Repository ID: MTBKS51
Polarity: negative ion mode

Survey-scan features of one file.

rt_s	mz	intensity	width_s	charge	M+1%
776	486.289	2.6e1	6	-	-
776	793.476	8.1e0	4	-	-
777	311.170	4.1e1	16	-	-
777	279.174	5.5e0	3	-	-
777	137.012	3.0e1	31	-	-
777	102.949	2.4e1	3	-	-
777	637.151	8.1e0	4	-	-
778	100.935	6.8e1	80	-	-
778	178.982	8.1e0	6	-	-
778	485.289	7.4e1	9	-	-
778	706.463	1.9e1	5	-	-
778	118.928	1.6e1	6	-	-
779	117.931	4.7e1	92	-	-
779	144.925	3.5e1	12	-	-
779	805.459	1.7e1	4	-	-
781	199.859	3.0e1	9	-	-
781	162.993	1.2e1	6	-	-
782	125.931	3.7e1	30	-	-
782	136.897	1.8e1	5	-	-
782	114.937	2.7e1	6	-	-
783	103.925	8.2e0	5	-	-
783	127.929	7.1e0	7	-	-
783	102.947	2.2e1	4	-	-
783	142.944	7.1e0	6	-	-
783	926.280	6.1e0	4	-	-
784	705.464	3.8e1	8	-	-
784	174.868	1.9e1	9	-	-
784	299.260	2.9e1	16	-	-
784	518.968	1.1e1	8	-	-
784	187.853	1.1e1	3	-	-
785	206.977	1.7e1	4	-	-
785	705.454	4.3e1	22	-	-
785	145.931	1.2e1	7	-	-
785	112.990	1.1e1	6	-	-
785	707.479	6.5e0	5	-	-
786	118.930	1.6e1	6	-	-
787	102.953	2.3e1	3	-	-
787	200.863	2.1e1	3	-	-
787	272.791	1.2e1	6	-	-
788	103.921	7.4e0	8	-	-
788	178.981	8.1e0	6	-	-
789	113.935	1.0e1	5	-	-
790	847.481	1.5e1	7	-	-
790	312.182	6.1e0	3	-	-
791	112.988	1.5e1	12	-	-
792	174.871	2.4e1	4	-	-
792	172.864	1.4e1	4	-	-
792	189.856	1.3e1	3	-	-
793	486.294	3.0e1	17	-	-
793	113.928	1.3e1	9	-	-
793	173.872	9.1e0	4	-	-
793	118.996	6.1e0	7	-	-
793	633.350	5.1e0	7	-	-
793	311.179	3.2e1	6	-	-
793	183.018	1.4e1	4	-	-
794	101.937	1.9e1	16	-	-
794	685.385	8.3e0	4	-	-
794	118.939	1.5e1	6	-	-
795	117.931	5.0e1	6	-	-
795	847.501	1.9e1	4	-	-
795	216.853	1.8e1	4	-	-
796	311.171	3.1e1	4	-	-
796	144.926	4.2e1	13	-	-
796	114.938	2.3e1	11	-	-
797	145.928	1.0e1	11	-	-
799	117.929	3.4e1	4	-	-
799	713.187	1.0e1	4	-	-
800	706.466	2.6e1	7	-	-
801	486.285	3.7e1	6	-	-
801	146.940	1.6e1	4	-	-
801	112.991	1.2e1	3	-	-
801	263.164	9.1e0	5	-	-
801	697.473	8.1e0	5	-	-
802	125.932	3.6e1	22	-	-
802	134.897	2.8e1	11	-	-
802	114.936	2.0e1	4	-	-
802	134.994	7.1e0	4	-	-
803	201.865	8.1e0	3	-	-
803	486.300	3.3e1	4	-	-
803	144.929	3.3e1	4	-	-
803	706.452	3.2e1	7	-	-
803	112.986	1.1e1	4	-	-
804	199.857	3.1e1	4	-	-
805	486.293	3.1e1	3	-	-
805	118.928	1.7e1	3	-	-
805	102.955	1.2e1	8	-	-
805	144.924	3.5e1	3	-	-
805	216.858	1.8e1	6	-	-
805	457.798	5.1e0	4	-	-
806	272.801	1.8e1	8	-	-
806	465.333	1.0e1	4	-	-
807	114.940	2.1e1	4	-	-
807	518.979	1.4e1	5	-	-
808	137.014	3.3e1	11	-	-
808	162.985	6.1e0	3	-	-
808	197.866	5.1e0	3	-	-
809	114.936	2.6e1	6	-	-
809	496.741	8.1e0	6	-	-
809	217.860	7.1e0	2	-	-
810	344.865	8.1e0	3	-	-
